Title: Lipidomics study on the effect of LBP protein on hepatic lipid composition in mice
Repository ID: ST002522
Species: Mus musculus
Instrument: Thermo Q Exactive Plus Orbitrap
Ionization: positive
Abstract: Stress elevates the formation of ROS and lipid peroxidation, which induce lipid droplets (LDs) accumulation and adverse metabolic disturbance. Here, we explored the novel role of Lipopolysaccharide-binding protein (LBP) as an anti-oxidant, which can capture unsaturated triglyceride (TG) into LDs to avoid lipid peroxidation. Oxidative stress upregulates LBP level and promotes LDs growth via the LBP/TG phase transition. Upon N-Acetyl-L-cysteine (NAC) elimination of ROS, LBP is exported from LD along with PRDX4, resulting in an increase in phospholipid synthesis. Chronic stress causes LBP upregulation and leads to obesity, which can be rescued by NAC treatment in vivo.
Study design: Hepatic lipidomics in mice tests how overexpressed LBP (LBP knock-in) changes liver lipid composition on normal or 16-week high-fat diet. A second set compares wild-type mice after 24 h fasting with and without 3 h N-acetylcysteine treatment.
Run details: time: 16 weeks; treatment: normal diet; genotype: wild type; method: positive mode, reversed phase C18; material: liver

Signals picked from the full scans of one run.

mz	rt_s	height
810.5067	587	2.6e5
742.5782	587	1.8e5
356.9108	587	1.2e5
441.2994	587	9.1e4
878.4927	587	8.6e4
872.4787	587	5.3e4
637.4842	588	8.1e5
632.5290	588	4.9e5
816.5945	588	2.9e5
653.4582	588	2.8e5
413.2679	588	1.9e5
826.5627	588	1.2e5
660.5612	588	9.0e4
277.9114	588	4.9e4
932.6270	590	3.7e5
655.5697	590	2.0e5
937.5829	590	1.8e5
959.5653	590	9.2e4
307.1915	590	7.4e4
478.3916	590	6.4e4
263.1654	590	5.4e4
911.5665	591	1.1e6
794.5704	591	9.5e5
876.8043	591	9.2e5
874.7896	591	6.4e5
889.5845	591	5.5e5
933.5489	591	3.9e5
902.8203	591	2.6e5
852.8052	591	2.5e5
820.6261	591	1.7e5
904.8349	591	1.7e5
331.2856	591	7.2e4
614.5744	591	6.7e4
269.1759	591	6.2e4
743.5455	593	1.0e6
798.6045	593	7.1e5
208.6477	593	6.6e5
832.5875	593	6.4e5
208.8985	593	3.7e5
208.6541	593	3.6e5
